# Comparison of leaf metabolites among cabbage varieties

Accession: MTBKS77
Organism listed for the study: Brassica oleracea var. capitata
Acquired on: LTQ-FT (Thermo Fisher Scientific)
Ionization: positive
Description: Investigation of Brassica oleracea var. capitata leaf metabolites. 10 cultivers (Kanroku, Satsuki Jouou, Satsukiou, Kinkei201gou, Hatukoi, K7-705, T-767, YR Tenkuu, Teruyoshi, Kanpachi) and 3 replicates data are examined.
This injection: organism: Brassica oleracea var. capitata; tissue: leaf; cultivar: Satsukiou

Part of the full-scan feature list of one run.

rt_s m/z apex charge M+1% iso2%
3154 794.563 9.4e3 - - -
3156 724.371 5.3e4 1 41 -
3156 1139.578 1.8e4 1 73 -
3156 1444.404 1.4e4 - - -
3156 865.658 1.3e4 - - -
3156 1121.730 9.4e3 - - -
3158 308.000 3.9e4 - - -
3158 189.018 1.8e4 - - -
3158 655.277 1.4e4 - - -
3158 303.652 1.4e4 2 51 -
3158 999.291 1.0e4 - - -
3159 1232.248 1.1e4 - - -
3161 864.655 2.3e4 - - -
3161 188.021 2.1e4 - - -
3161 562.363 1.1e4 - - -
3161 202.433 1.0e4 - - -
3162 311.995 1.4e4 - - -
3164 1368.382 2.0e4 - - -
3166 1123.753 4.0e4 - - -
3166 188.019 3.1e4 - - -
3166 561.827 2.3e4 - - -
3166 1125.614 2.1e4 1 34 -
3166 1316.740 1.4e4 - - -
3166 648.353 1.2e4 - - -
3167 430.371 1.5e4 - - -
3167 838.639 1.2e4 - - -
3167 377.047 1.2e4 - - -
3169 817.661 2.9e4 - - -
3169 303.649 1.8e4 - - -
3169 666.603 1.3e4 - - -
3169 1450.952 9.3e3 - - -
3170 1126.690 5.7e4 - - -
3170 726.326 2.7e4 - - -
3170 726.344 1.2e4 - - -
3170 562.846 9.4e3 - - -
3172 811.402 1.1e4 - - -
3174 188.020 2.2e4 - - -
3174 1122.645 1.8e4 - - -
3175 816.657 5.5e4 - - -
3175 308.000 3.6e4 - - -
3175 1370.383 2.6e4 - - -
3175 728.367 2.1e4 - - -
3175 555.175 1.2e4 - - -
3177 702.214 3.6e4 1 44 -
3177 309.997 3.5e4 - - -
3177 1443.404 1.0e4 - - -
3178 726.391 1.2e4 - - -
3178 1088.521 1.1e4 - - -
3180 1105.669 4.1e4 - - -
3180 778.511 1.7e4 - - -
3180 1014.499 1.1e4 - - -
3182 377.032 1.4e4 - - -
3182 1101.611 1.1e4 - - -
3182 569.830 8.6e3 - - -
3183 363.181 1.0e4 - - -
3187 1139.617 1.1e4 - - -
3187 1383.399 1.0e4 - - -
3188 235.165 1.7e4 - - -
3188 816.638 1.1e4 - - -
3190 309.997 2.2e4 - - -
3190 1107.675 1.7e4 - - -
3190 117.589 1.3e4 - - -
3190 223.450 1.0e4 - - -
3190 727.380 8.9e3 - - -
3191 561.818 2.2e4 - - -
3191 1127.693 1.6e4 - - -
3191 1320.775 9.4e3 - - -
3193 235.165 2.3e4 - - -
3193 1444.401 1.0e4 - - -
3193 816.614 9.1e3 - - -
3193 872.523 8.6e3 - - -
3195 495.114 5.7e4 - - -
3195 309.997 2.7e4 - - -
3195 628.499 1.5e4 - - -
3195 378.018 1.3e4 - - -
3195 998.290 1.2e4 - - -
3195 641.271 9.5e3 - - -
3195 630.191 8.6e3 - - -
3196 308.000 3.9e4 - - -
3196 729.447 1.6e4 - - -
3196 1126.620 8.5e3 - - -
3198 497.111 1.5e4 - - -
3198 235.174 1.4e4 - - -
3198 188.021 1.2e4 - - -
3198 1123.507 1.1e4 - - -
3200 827.564 1.1e4 - - -
3200 997.767 1.0e4 - - -
3200 726.343 1.0e4 - - -
3201 1121.641 2.1e4 - - -
3201 731.462 2.1e4 - - -
3201 1124.797 9.4e3 - - -
3203 376.021 1.8e4 - - -
3203 1139.574 1.8e4 - - -
3203 117.590 1.3e4 - - -
3203 609.238 1.1e4 - - -
3203 397.383 9.6e3 - - -
3205 609.270 1.6e4 - - -
3205 824.542 1.5e4 - - -
3205 117.589 1.4e4 - - -
3205 584.473 1.1e4 - - -
3205 999.289 9.4e3 - - -
3206 727.511 2.5e4 - - -
3208 309.997 3.1e4 - - -
3208 1316.742 1.2e4 - - -
3211 429.373 1.9e4 - - -
3211 352.259 1.5e4 - - -
3211 924.272 1.4e4 - - -
3211 1123.794 1.4e4 - - -
3211 1125.761 1.4e4 - - -
3211 1085.693 9.3e3 - - -
3213 236.186 1.9e4 - - -
3213 376.021 1.6e4 - - -
3213 189.018 1.6e4 - - -
3213 378.018 1.5e4 - - -
3213 740.523 1.3e4 - - -
3213 1089.520 1.2e4 - - -
3215 493.117 4.9e4 - - -
3215 562.344 2.1e4 - - -
3215 540.447 1.3e4 - - -
3216 308.000 3.5e4 - - -
3216 708.467 1.7e4 - - -
3216 562.328 1.5e4 - - -
3216 189.020 9.8e3 - - -
3218 382.029 3.3e4 - - -
3218 599.409 2.1e4 - - -
3218 562.320 1.4e4 - - -
3218 189.019 1.3e4 - - -
3218 1139.694 1.3e4 - - -
3218 610.211 8.9e3 - - -
3220 810.900 2.6e4 - - -
3220 1142.660 1.9e4 - - -
3220 1121.730 1.1e4 - - -
3222 727.329 1.1e4 - - -
3222 1114.730 1.1e4 - - -
3222 612.209 9.9e3 - - -
3225 1124.757 2.8e4 - - -
3225 235.165 2.4e4 - - -
3225 824.555 1.5e4 - - -
3227 1320.774 1.0e4 - - -
3227 1140.570 9.0e3 - - -
3228 818.915 1.5e4 - - -
3228 496.117 1.3e4 - - -
3230 925.272 1.5e4 - - -
3230 703.213 1.2e4 - - -
3230 378.018 1.2e4 - - -
3233 117.590 1.3e4 - - -
3233 827.563 1.1e4 - - -
3233 733.478 1.0e4 - - -
3233 223.449 9.2e3 - - -
3235 188.020 2.6e4 - - -
3235 380.038 2.4e4 1 25 -
3235 376.022 2.0e4 - - -
3235 378.018 1.7e4 - - -
3235 1384.399 9.6e3 - - -
3237 308.000 3.3e4 - - -
3237 235.165 2.1e4 - - -
3237 1139.618 1.3e4 - - -
3239 1140.578 1.3e4 - - -
3240 1088.521 9.6e3 - - -
3242 309.997 2.6e4 - - -
3242 1372.379 1.2e4 - - -
3244 235.165 2.6e4 - - -
3244 584.473 1.2e4 - - -
3244 377.047 1.1e4 - - -
3244 541.281 8.8e3 - - -
3245 539.622 1.0e4 - - -
3247 826.560 2.1e4 - - -
3247 738.507 1.4e4 - - -
3249 1139.616 8.5e3 1 77 -
3251 266.232 1.3e4 - - -
3251 844.669 1.0e4 - - -
3252 766.533 1.3e4 - - -
3252 235.166 1.2e4 - - -
3254 771.503 2.2e4 - - -
3258 587.467 2.5e4 - - -
3258 378.018 1.5e4 - - -
3258 1357.795 9.4e3 - - -
3259 282.279 3.0e4 - - -
3259 470.357 1.7e4 - - -
3259 266.232 1.2e4 - - -
3259 1185.174 1.1e4 - - -
3259 496.421 9.4e3 - - -
3259 374.569 8.6e3 - - -
3261 772.505 1.0e4 - - -
3263 493.117 3.7e4 - - -
3263 378.018 1.7e4 - - -
3263 802.560 1.4e4 - - -
3263 716.567 1.0e4 - - -
3263 1123.509 9.9e3 - - -
3265 282.279 5.3e4 - - -
3265 382.029 2.5e4 - - -
3265 925.274 9.0e3 - - -
3266 766.508 1.1e4 - - -
3270 382.029 2.4e4 - - -
3270 235.165 1.8e4 - - -
3270 235.174 1.6e4 - - -
3270 1139.618 1.3e4 - - -
3271 266.232 1.4e4 - - -
3271 1316.742 1.2e4 - - -
3271 283.282 1.1e4 - - -
